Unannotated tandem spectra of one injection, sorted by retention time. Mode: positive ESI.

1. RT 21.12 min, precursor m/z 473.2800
151.078 ... 21
163.085 ... 26
311.110 ... 274
323.109 ... 57
361.186 ... 16
365.154 ... 18
373.239 ... 15
389.208 ... 999
391.086 ... 15
399.171 ... 75
403.172 ... 16
417.193 ... 236
437.252 ... 12
455.253 ... 229

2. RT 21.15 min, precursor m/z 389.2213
128.987 ... 177
195.128 ... 43
196.154 ... 40
245.022 ... 47
246.014 ... 38
263.107 ... 48
270.282 ... 87
277.129 ... 43
279.105 ... 49
287.210 ... 60
298.250 ... 250
299.260 ... 85
305.160 ... 47
315.166 ... 350
316.194 ... 53
319.173 ... 50
329.261 ... 42
332.240 ... 589
333.144 ... 999
334.222 ... 58
343.259 ... 81
345.168 ... 44
347.164 ... 39
353.195 ... 89
361.230 ... 84
370.272 ... 212
371.211 ... 659
372.154 ... 91

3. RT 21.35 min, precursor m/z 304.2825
86.097 ... 34
118.011 ... 47
122.048 ... 999
135.076 ... 81
194.152 ... 27
216.250 ... 26
220.162 ... 33
222.182 ... 36
230.232 ... 43
233.176 ... 65
234.249 ... 52
242.296 ... 41
247.128 ... 66
248.117 ... 153
249.114 ... 99
256.234 ... 907
257.144 ... 88
258.270 ... 133
260.291 ... 42
262.158 ... 41
263.044 ... 33
268.059 ... 111
269.115 ... 72
274.196 ... 33
276.317 ... 38
277.348 ... 27
286.201 ... 791
287.104 ... 573

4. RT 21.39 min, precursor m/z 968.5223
289.178 ... 72
419.225 ... 101
475.249 ... 45
493.348 ... 29
531.306 ... 28
569.369 ... 54
573.326 ... 247
625.313 ... 25
670.179 ... 21
703.385 ... 999
704.566 ... 30
708.245 ... 32
780.544 ... 21
817.394 ... 175
835.459 ... 54
848.701 ... 31
853.460 ... 22
857.491 ... 521
883.489 ... 25
898.486 ... 22
909.600 ... 47
912.619 ... 22
922.636 ... 57
924.861 ... 52
933.495 ... 62
950.553 ... 291
951.600 ... 730
952.545 ... 21

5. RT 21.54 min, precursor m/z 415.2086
91.116 ... 29
117.006 ... 14
119.028 ... 999
126.961 ... 79
132.973 ... 53
144.970 ... 12
151.011 ... 22
247.044 ... 29
259.031 ... 19
270.211 ... 30
271.182 ... 10
277.046 ... 80
279.057 ... 40
295.081 ... 264
298.266 ... 18
299.258 ... 10
359.199 ... 17
397.221 ... 58
398.214 ... 13

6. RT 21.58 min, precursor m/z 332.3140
86.117 ... 28
88.097 ... 36
118.105 ... 38
122.062 ... 999
220.064 ... 24
261.123 ... 36
262.218 ... 22
270.264 ... 125
271.234 ... 54
275.116 ... 75
276.175 ... 76
284.277 ... 697
285.311 ... 28
288.336 ... 26
296.269 ... 39
297.322 ... 29
313.279 ... 77
314.263 ... 726
315.249 ... 336

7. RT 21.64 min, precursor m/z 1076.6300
265.149 ... 51
266.192 ... 40
327.165 ... 16
546.390 ... 14
549.336 ... 111
550.343 ... 250
551.312 ... 100
661.674 ... 16
742.563 ... 13
795.471 ... 10
833.556 ... 68
834.487 ... 504
835.469 ... 999
836.410 ... 12
855.816 ... 11
939.679 ... 12
985.606 ... 11
1013.728 ... 23
1041.694 ... 15
1058.309 ... 36
1059.521 ... 106

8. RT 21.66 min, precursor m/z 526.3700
184.039 ... 282
185.030 ... 92
186.031 ... 33
211.081 ... 13
267.172 ... 13
270.231 ... 63
271.247 ... 75
272.308 ... 13
298.254 ... 12
327.217 ... 11
344.177 ... 19
385.260 ... 82
465.345 ... 11
469.121 ... 11
470.207 ... 20
506.399 ... 35
507.387 ... 999
508.373 ... 875
509.375 ... 101

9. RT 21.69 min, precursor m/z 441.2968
109.106 ... 76
139.016 ... 66
149.076 ... 92
151.083 ... 63
167.104 ... 76
175.034 ... 62
195.086 ... 314
231.123 ... 698
270.230 ... 45
273.089 ... 154
288.259 ... 102
301.217 ... 48
311.132 ... 60
315.162 ... 493
329.132 ... 588
339.199 ... 99
341.329 ... 43
357.206 ... 121
367.212 ... 143
368.215 ... 999
380.320 ... 92
381.230 ... 39
385.211 ... 684
395.325 ... 69
405.158 ... 43
413.286 ... 96
423.294 ... 335
424.282 ... 188

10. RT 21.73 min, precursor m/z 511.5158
148.966 ... 49
163.052 ... 88
173.031 ... 67
205.076 ... 129
215.063 ... 82
226.176 ... 147
233.121 ... 69
256.206 ... 708
270.235 ... 66
288.220 ... 186
289.145 ... 31
349.146 ... 259
350.142 ... 65
368.242 ... 42
370.274 ... 124
391.251 ... 46
441.374 ... 32
451.300 ... 96
455.210 ... 999
456.237 ... 177
465.308 ... 52
469.369 ... 33
475.302 ... 52
479.272 ... 89
493.318 ... 495
494.357 ... 595
495.248 ... 44
502.769 ... 36

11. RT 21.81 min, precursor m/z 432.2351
127.084 ... 61
147.004 ... 505
171.071 ... 233
172.055 ... 167
270.248 ... 47
273.154 ... 999
279.128 ... 161
289.252 ... 47
312.292 ... 49
315.176 ... 94
317.226 ... 87
320.889 ... 125
322.931 ... 81
349.233 ... 70
361.221 ... 288
362.235 ... 102
369.206 ... 192
372.302 ... 67
375.156 ... 74
376.176 ... 194
385.266 ... 168
386.234 ... 116
387.241 ... 64
403.287 ... 53
404.345 ... 57
413.325 ... 123
414.217 ... 458
415.196 ... 605

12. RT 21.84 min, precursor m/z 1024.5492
289.070 ... 70
305.091 ... 29
457.269 ... 43
475.250 ... 234
493.372 ... 59
573.344 ... 197
609.333 ... 49
625.490 ... 45
719.330 ... 27
737.367 ... 33
741.369 ... 692
759.405 ... 999
764.745 ... 45
797.449 ... 32
817.434 ... 145
848.941 ... 34
857.516 ... 303
873.406 ... 140
889.455 ... 28
891.497 ... 186
909.527 ... 124
951.681 ... 31
961.547 ... 28
968.479 ... 56
988.609 ... 111
989.469 ... 851
1006.623 ... 151
1007.602 ... 146

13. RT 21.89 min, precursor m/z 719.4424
184.000 ... 18
267.063 ... 20
366.211 ... 30
368.160 ... 32
432.172 ... 15
460.151 ... 21
478.095 ... 57
488.203 ... 202
516.208 ... 120
526.288 ... 14
534.159 ... 197
544.259 ... 999
544.899 ... 38
572.281 ... 24
582.319 ... 25
590.151 ... 49
600.354 ... 209
638.392 ... 32
656.393 ... 93
689.305 ... 24
701.431 ... 14

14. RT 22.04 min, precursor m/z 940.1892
339.963 ... 80
538.137 ... 22
566.127 ... 999
566.859 ... 41
584.124 ... 124
923.106 ... 108

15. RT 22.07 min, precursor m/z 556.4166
169.087 ... 24
181.029 ... 21
183.053 ... 11
197.020 ... 43
213.049 ... 13
241.051 ... 45
251.138 ... 13
270.242 ... 397
286.262 ... 15
297.122 ... 999
298.129 ... 15
304.237 ... 28
374.175 ... 98
415.261 ... 82
500.337 ... 20
512.459 ... 12
538.354 ... 53
539.403 ... 133
556.419 ... 105

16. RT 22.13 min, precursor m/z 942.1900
340.023 ... 60
341.032 ... 20
341.980 ... 43
540.160 ... 13
566.142 ... 675
567.147 ... 290
568.147 ... 999
584.205 ... 64
585.220 ... 22
586.167 ... 105
681.495 ... 12
682.605 ... 17
923.834 ... 16
925.054 ... 239

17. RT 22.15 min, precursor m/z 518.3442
262.245 ... 678
263.290 ... 50
264.235 ... 44
277.955 ... 48
280.316 ... 68
313.181 ... 44
315.251 ... 49
341.347 ... 43
389.076 ... 67
399.391 ... 87
429.315 ... 103
436.371 ... 44
443.435 ... 74
444.672 ... 136
445.357 ... 201
459.350 ... 166
461.248 ... 145
462.271 ... 377
472.311 ... 184
475.379 ... 43
482.368 ... 48
483.344 ... 210
488.520 ... 145
498.736 ... 49
499.874 ... 167
500.511 ... 999
501.366 ... 407
507.738 ... 133

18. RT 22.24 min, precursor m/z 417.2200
119.034 ... 26
120.033 ... 17
121.074 ... 26
129.017 ... 175
130.012 ... 14
157.090 ... 11
165.009 ... 10
233.115 ... 18
279.081 ... 13
297.074 ... 75
305.045 ... 31
311.118 ... 79
323.113 ... 38
343.124 ... 27
347.130 ... 73
361.113 ... 999
361.718 ... 34
375.166 ... 59
389.215 ... 834
398.283 ... 12
399.201 ... 216
417.218 ... 72

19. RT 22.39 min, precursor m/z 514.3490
227.072 ... 21
255.210 ... 14
270.214 ... 306
271.218 ... 73
288.219 ... 71
304.253 ... 16
316.325 ... 22
329.078 ... 15
385.234 ... 56
399.280 ... 66
400.328 ... 19
441.236 ... 999
443.293 ... 140
444.317 ... 59
453.169 ... 18
454.290 ... 17
457.265 ... 23
458.231 ... 63
467.271 ... 21
468.316 ... 22
469.257 ... 65
477.264 ... 17
478.274 ... 22
479.193 ... 41
495.431 ... 59
496.388 ... 163
497.294 ... 409
505.517 ... 81

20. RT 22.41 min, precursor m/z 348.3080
89.054 ... 123
107.140 ... 72
133.036 ... 194
134.093 ... 137
151.028 ... 999
152.015 ... 388
205.173 ... 60
213.098 ... 197
215.183 ... 63
222.104 ... 139
249.146 ... 62
260.179 ... 284
261.228 ... 75
277.214 ... 196
278.185 ... 624
279.178 ... 157
286.223 ... 218
291.184 ... 149
292.105 ... 426
293.190 ... 118
306.227 ... 93
307.186 ... 67
312.990 ... 323
320.371 ... 108
325.935 ... 61
330.192 ... 860
331.235 ... 789
339.738 ... 63

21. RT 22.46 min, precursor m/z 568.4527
138.977 ... 10
149.078 ... 19
151.176 ... 11
167.071 ... 18
195.063 ... 176
225.066 ... 16
270.211 ... 13
281.121 ... 335
282.134 ... 14
298.343 ... 33
309.228 ... 39
310.138 ... 33
340.177 ... 28
342.151 ... 42
358.194 ... 946
359.154 ... 21
386.278 ... 30
512.443 ... 13
520.407 ... 16
524.497 ... 32
550.425 ... 230
551.425 ... 99
568.449 ... 999

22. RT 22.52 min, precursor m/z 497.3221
184.040 ... 71
185.064 ... 20
270.265 ... 17
289.249 ... 15
341.301 ... 20
342.248 ... 50
343.104 ... 15
367.302 ... 69
381.235 ... 79
385.218 ... 28
395.207 ... 28
397.246 ... 17
409.333 ... 19
411.355 ... 19
413.338 ... 16
427.357 ... 20
441.227 ... 999
442.198 ... 115
451.357 ... 112
452.287 ... 16
453.387 ... 45
459.291 ... 21
461.167 ... 76
469.461 ... 19
478.680 ... 43
479.324 ... 733
480.372 ... 122
488.990 ... 18

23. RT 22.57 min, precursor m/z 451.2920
170.068 ... 12
187.089 ... 10
351.175 ... 84
381.191 ... 165
395.214 ... 25
415.304 ... 999
416.290 ... 20
421.261 ... 32
433.284 ... 64
434.308 ... 33

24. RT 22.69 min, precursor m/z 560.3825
165.022 ... 36
235.134 ... 43
243.175 ... 46
291.228 ... 72
298.167 ... 34
315.153 ... 32
316.325 ... 31
335.255 ... 42
343.151 ... 210
397.326 ... 47
417.252 ... 199
419.272 ... 69
427.372 ... 32
445.384 ... 67
446.448 ... 79
459.378 ... 54
486.392 ... 35
490.370 ... 110
501.367 ... 86
504.344 ... 95
514.413 ... 50
517.425 ... 38
524.283 ... 56
525.378 ... 86
532.378 ... 44
542.336 ... 396
543.352 ... 999
551.801 ... 41

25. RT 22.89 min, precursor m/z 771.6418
183.998 ... 201
184.994 ... 53
339.294 ... 155
407.223 ... 74
408.273 ... 79
409.226 ... 41
433.339 ... 84
459.302 ... 107
461.292 ... 62
530.489 ... 48
586.563 ... 95
599.557 ... 160
630.491 ... 124
631.458 ... 66
673.477 ... 204
710.506 ... 44
712.021 ... 104
715.461 ... 100
727.610 ... 41
728.510 ... 78
729.482 ... 67
735.516 ... 133
736.509 ... 78
741.530 ... 83
753.514 ... 733
754.555 ... 999
755.571 ... 59
762.736 ... 78

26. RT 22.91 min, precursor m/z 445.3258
270.251 ... 12
288.228 ... 29
289.297 ... 12
333.016 ... 19
345.208 ... 999
346.218 ... 95
385.277 ... 15
389.204 ... 179
415.286 ... 126
416.296 ... 12
427.285 ... 193
428.352 ... 33
429.073 ... 50

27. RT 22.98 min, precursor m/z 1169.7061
292.139 ... 21
302.258 ... 37
303.178 ... 24
385.191 ... 13
454.323 ... 17
499.534 ... 20
506.724 ... 18
518.574 ... 69
536.462 ... 149
554.624 ... 44
590.266 ... 12
623.231 ... 19
670.588 ... 14
698.576 ... 340
716.550 ... 70
806.360 ... 17
858.615 ... 15
860.629 ... 221
878.770 ... 41
933.944 ... 19
1003.264 ... 13
1011.862 ... 22
1066.623 ... 12
1083.067 ... 27
1093.416 ... 16
1151.599 ... 999
1152.620 ... 67
1169.706 ... 119

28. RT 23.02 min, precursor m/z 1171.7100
302.229 ... 487
303.334 ... 188
387.323 ... 98
537.563 ... 101
538.577 ... 229
610.712 ... 94
697.349 ... 94
699.510 ... 107
700.507 ... 81
735.243 ... 84
824.370 ... 115
839.496 ... 93
852.565 ... 195
860.445 ... 189
861.972 ... 80
862.663 ... 87
880.711 ... 91
953.129 ... 106
1025.433 ... 79
1079.633 ... 86
1080.790 ... 86
1108.115 ... 96
1111.551 ... 144
1113.405 ... 77
1119.012 ... 117
1136.603 ... 136
1153.716 ... 999
1154.609 ... 292

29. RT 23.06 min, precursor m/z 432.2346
171.067 ... 359
172.095 ... 319
173.158 ... 52
243.061 ... 96
281.185 ... 86
289.201 ... 51
299.241 ... 83
300.169 ... 61
315.191 ... 64
317.217 ... 202
318.960 ... 62
320.884 ... 258
322.960 ... 158
329.241 ... 63
341.945 ... 106
342.973 ... 256
343.973 ... 552
345.149 ... 83
358.253 ... 86
361.249 ... 209
362.145 ... 95
375.247 ... 157
376.175 ... 356
385.213 ... 149
386.332 ... 123
413.309 ... 110
414.248 ... 637
415.202 ... 999

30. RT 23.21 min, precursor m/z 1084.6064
251.189 ... 35
289.181 ... 110
302.295 ... 56
493.304 ... 77
535.306 ... 368
573.373 ... 95
597.628 ... 22
609.350 ... 21
675.655 ... 19
741.400 ... 81
777.415 ... 73
779.501 ... 142
819.445 ... 999
821.098 ... 23
857.514 ... 529
899.707 ... 18
909.491 ... 92
927.606 ... 18
948.617 ... 21
951.557 ... 43
969.542 ... 122
982.628 ... 18
1002.663 ... 19
1025.510 ... 21
1048.470 ... 70
1049.711 ... 20
1066.620 ... 89
1067.632 ... 163

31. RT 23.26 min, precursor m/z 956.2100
340.010 ... 67
341.048 ... 21
342.029 ... 30
552.276 ... 14
554.252 ... 15
580.186 ... 700
581.186 ... 349
582.168 ... 999
582.797 ... 30
598.200 ... 78
599.165 ... 40
600.227 ... 121
695.647 ... 27
696.669 ... 24
920.522 ... 15
937.832 ... 24
939.115 ... 221

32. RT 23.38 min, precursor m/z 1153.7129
504.551 ... 48
520.421 ... 200
628.576 ... 47
682.649 ... 227
700.638 ... 125
769.639 ... 50
830.466 ... 50
844.524 ... 165
845.634 ... 63
846.657 ... 94
858.562 ... 69
862.711 ... 115
887.387 ... 54
888.462 ... 155
913.402 ... 62
1003.530 ... 51
1038.404 ... 70
1066.730 ... 66
1067.765 ... 62
1068.730 ... 47
1084.363 ... 63
1098.621 ... 86
1105.509 ... 49
1107.639 ... 46
1117.986 ... 81
1118.678 ... 143
1135.714 ... 999
1136.571 ... 114

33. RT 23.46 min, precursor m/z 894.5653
487.229 ... 19
527.351 ... 26
543.268 ... 58
597.180 ... 73
599.338 ... 24
634.580 ... 14
635.375 ... 26
653.212 ... 461
691.356 ... 127
708.725 ... 102
709.346 ... 999
710.069 ... 50
747.424 ... 270
764.791 ... 122
765.395 ... 856
766.020 ... 47
803.467 ... 90
821.353 ... 79
859.537 ... 69
876.591 ... 29

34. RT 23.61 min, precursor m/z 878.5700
184.070 ... 11
282.965 ... 11
510.342 ... 11
527.275 ... 113
581.270 ... 12
583.431 ... 33
619.454 ... 105
637.301 ... 87
675.434 ... 77
692.053 ... 12
693.342 ... 434
731.402 ... 322
749.348 ... 999
787.465 ... 114
805.372 ... 125
818.440 ... 15
842.585 ... 29
843.557 ... 95
844.618 ... 27
860.563 ... 128
861.552 ... 67

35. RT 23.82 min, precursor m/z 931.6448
283.054 ... 144
286.979 ... 69
339.293 ... 29
448.276 ... 81
466.322 ... 999
587.284 ... 32
649.555 ... 114
655.431 ... 32
657.386 ... 32
658.393 ... 48
663.467 ... 28
670.580 ... 33
671.450 ... 884
673.396 ... 28
689.516 ... 33
713.509 ... 41
716.569 ... 30
763.384 ... 32
849.549 ... 29
875.473 ... 56
885.641 ... 27
887.617 ... 54
895.672 ... 44
896.613 ... 28
903.725 ... 33
913.575 ... 312
914.652 ... 74
931.640 ... 418

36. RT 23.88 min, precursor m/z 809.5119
183.978 ... 79
231.199 ... 20
417.451 ... 14
435.287 ... 27
497.288 ... 13
536.471 ... 13
538.541 ... 22
549.553 ... 241
550.569 ... 17
553.356 ... 16
603.564 ... 19
622.546 ... 20
623.603 ... 87
624.513 ... 999
625.419 ... 33
650.470 ... 19
651.526 ... 31
655.579 ... 21
712.505 ... 14
749.478 ... 436
750.508 ... 15
753.615 ... 14
773.674 ... 25
774.453 ... 22
791.446 ... 175
792.457 ... 405
793.417 ... 25
809.501 ... 73

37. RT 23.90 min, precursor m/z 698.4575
184.014 ... 84
264.204 ... 29
266.229 ... 108
284.221 ... 415
285.130 ... 23
291.211 ... 37
311.233 ... 159
415.213 ... 26
453.283 ... 27
518.490 ... 341
520.437 ... 45
536.502 ... 154
555.335 ... 34
557.560 ... 31
564.470 ... 72
569.230 ... 66
600.489 ... 64
607.374 ... 122
624.150 ... 22
625.350 ... 919
638.454 ... 59
642.494 ... 32
652.562 ... 23
662.411 ... 30
663.525 ... 109
668.501 ... 85
680.503 ... 285
681.453 ... 999

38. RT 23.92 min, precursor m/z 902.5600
603.730 ... 53
618.474 ... 41
630.344 ... 38
634.698 ... 39
642.668 ... 46
655.396 ... 36
676.612 ... 39
677.335 ... 36
701.032 ... 29
703.563 ... 30
704.896 ... 34
717.727 ... 63
740.546 ... 48
755.886 ... 64
763.087 ... 51
776.273 ... 33
785.628 ... 30
799.592 ... 37
817.584 ... 48
839.587 ... 41
843.524 ... 74
846.288 ... 34
856.468 ... 41
857.736 ... 33
858.672 ... 82
866.632 ... 177
884.547 ... 999
885.627 ... 283

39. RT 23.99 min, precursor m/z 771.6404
184.018 ... 449
244.159 ... 58
311.286 ... 82
313.272 ... 85
364.148 ... 113
365.359 ... 127
407.280 ... 158
408.254 ... 143
409.246 ... 58
431.280 ... 133
432.265 ... 178
433.296 ... 244
459.278 ... 155
460.304 ... 201
461.242 ... 160
586.438 ... 65
599.519 ... 178
603.517 ... 62
630.539 ... 154
637.461 ... 101
673.628 ... 70
725.530 ... 61
735.480 ... 127
736.505 ... 139
741.642 ... 105
753.512 ... 999
754.471 ... 550
763.807 ... 78

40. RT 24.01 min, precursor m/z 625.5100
129.028 ... 47
140.980 ... 64
157.037 ... 47
159.037 ... 52
169.068 ... 50
171.078 ... 58
173.055 ... 54
199.076 ... 50
201.098 ... 56
237.082 ... 52
239.166 ... 57
240.166 ... 56
281.099 ... 285
282.102 ... 106
293.173 ... 60
294.185 ... 47
313.245 ... 261
314.250 ... 359
315.245 ... 135
337.177 ... 999
338.171 ... 394
339.262 ... 255
341.271 ... 148
367.243 ... 54
368.248 ... 91
369.215 ... 59
607.447 ... 80
625.509 ... 547

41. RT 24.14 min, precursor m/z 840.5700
184.061 ... 71
449.341 ... 11
457.225 ... 18
505.254 ... 15
506.412 ... 12
508.470 ... 18
549.537 ... 40
572.352 ... 11
600.369 ... 16
631.514 ... 13
641.559 ... 35
653.473 ... 34
654.681 ... 44
655.578 ... 999
656.474 ... 11
699.601 ... 37
711.448 ... 20
742.565 ... 15
804.554 ... 73
805.499 ... 43
822.572 ... 502
823.548 ... 111
840.558 ... 35

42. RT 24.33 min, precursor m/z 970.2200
339.940 ... 63
341.092 ... 14
341.985 ... 25
566.240 ... 16
567.312 ... 12
568.288 ... 16
594.197 ... 619
595.187 ... 301
596.184 ... 999
597.135 ... 10
612.266 ... 78
613.177 ... 33
614.163 ... 121
951.537 ... 11
953.062 ... 168

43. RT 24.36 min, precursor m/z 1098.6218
265.156 ... 39
289.187 ... 112
327.163 ... 13
493.305 ... 21
549.315 ... 360
573.317 ... 92
609.366 ... 23
681.410 ... 13
741.445 ... 46
759.460 ... 27
777.420 ... 47
793.329 ... 72
833.452 ... 999
857.501 ... 383
909.426 ... 88
913.643 ... 12
965.498 ... 46
983.527 ... 100
1025.661 ... 14
1063.613 ... 12
1080.812 ... 16
1081.700 ... 86

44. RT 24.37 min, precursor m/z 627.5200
171.091 ... 21
173.052 ... 16
175.072 ... 15
199.087 ... 22
201.085 ... 17
203.122 ... 47
204.114 ... 35
265.266 ... 15
269.184 ... 70
270.172 ... 86
271.242 ... 27
287.231 ... 16
288.193 ... 16
313.231 ... 22
314.240 ... 25
339.261 ... 572
340.260 ... 999
341.261 ... 889
343.314 ... 26
344.242 ... 25
369.258 ... 16
370.230 ... 31
394.366 ... 20
395.273 ... 24
571.442 ... 18
609.455 ... 32
610.325 ... 20
627.511 ... 94

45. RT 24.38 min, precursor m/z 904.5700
183.992 ... 76
286.936 ... 367
287.980 ... 98
599.753 ... 91
620.442 ... 60
625.560 ... 74
631.849 ... 36
644.675 ... 133
646.628 ... 49
648.538 ... 50
687.521 ... 50
740.434 ... 40
763.568 ... 50
813.127 ... 39
816.910 ... 51
825.186 ... 39
831.484 ... 48
842.720 ... 42
843.577 ... 52
845.561 ... 51
852.555 ... 40
860.724 ... 45
868.494 ... 181
874.569 ... 42
875.537 ... 39
877.517 ... 42
886.566 ... 999
887.672 ... 417

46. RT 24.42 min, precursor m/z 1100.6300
289.143 ... 129
290.105 ... 86
291.185 ... 30
328.259 ... 25
549.317 ... 141
550.339 ... 244
551.325 ... 131
573.416 ... 26
574.392 ... 87
575.440 ... 42
743.469 ... 34
778.465 ... 27
779.421 ... 29
794.300 ... 81
795.417 ... 106
833.465 ... 133
834.481 ... 451
835.486 ... 999
857.469 ... 33
858.465 ... 180
859.490 ... 364
910.595 ... 36
911.539 ... 128
967.624 ... 58
984.571 ... 36
985.522 ... 115
1082.883 ... 60
1083.710 ... 158

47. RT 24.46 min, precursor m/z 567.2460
211.133 ... 196
321.976 ... 198
497.460 ... 22
548.794 ... 24
550.157 ... 999

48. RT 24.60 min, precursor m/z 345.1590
260.127 ... 19
270.230 ... 34
283.203 ... 19
288.248 ... 246
289.094 ... 294
298.224 ... 999
299.236 ... 377
313.209 ... 18
326.281 ... 50
327.219 ... 50
345.163 ... 89

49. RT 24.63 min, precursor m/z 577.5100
135.010 ... 29
137.032 ... 20
149.061 ... 22
163.079 ... 20
237.227 ... 45
238.157 ... 35
239.170 ... 112
240.229 ... 31
241.159 ... 19
247.214 ... 41
263.180 ... 31
264.182 ... 48
265.194 ... 199
266.158 ... 36
267.286 ... 26
313.230 ... 22
314.235 ... 26
315.260 ... 21
319.244 ... 31
320.223 ... 52
321.314 ... 88
340.335 ... 24
341.287 ... 30
503.457 ... 93
521.351 ... 67
559.367 ... 146
560.360 ... 34
577.517 ... 999

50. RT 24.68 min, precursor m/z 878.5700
184.032 ... 291
287.014 ... 82
492.440 ... 91
510.412 ... 695
594.479 ... 231
617.630 ... 88
618.580 ... 193
621.543 ... 170
640.483 ... 100
666.519 ... 68
693.355 ... 181
712.472 ... 84
731.342 ... 69
737.539 ... 60
748.406 ... 87
749.467 ... 139
789.957 ... 64
791.630 ... 60
819.592 ... 102
826.602 ... 61
834.653 ... 132
842.571 ... 283
843.478 ... 121
844.601 ... 75
850.677 ... 113
860.551 ... 999
861.534 ... 268
862.745 ... 64

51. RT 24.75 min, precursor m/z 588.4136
132.050 ... 639
257.198 ... 66
258.226 ... 81
299.313 ... 27
300.286 ... 39
313.223 ... 999
314.221 ... 974
315.165 ... 30
327.334 ... 42
328.316 ... 47
331.284 ... 27
332.288 ... 44
341.300 ... 43
342.318 ... 67
392.291 ... 158
396.300 ... 25
425.417 ... 38
447.373 ... 37
475.220 ... 28
525.481 ... 28
532.331 ... 122
544.525 ... 38
546.356 ... 31
552.569 ... 40
553.393 ... 135
570.403 ... 333
571.324 ... 365
579.672 ... 53

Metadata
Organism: Homo sapiens
Acquired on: LTQ Orbitrap Velos
Preparation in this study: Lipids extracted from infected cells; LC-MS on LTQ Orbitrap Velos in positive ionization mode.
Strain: 2B4
Treatment: icSARS-CoV infection
Time: 60 h post-infection
Material: cells
Method: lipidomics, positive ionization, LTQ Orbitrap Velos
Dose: MOI 5
Dataset: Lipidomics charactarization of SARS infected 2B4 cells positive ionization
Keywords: proteomics
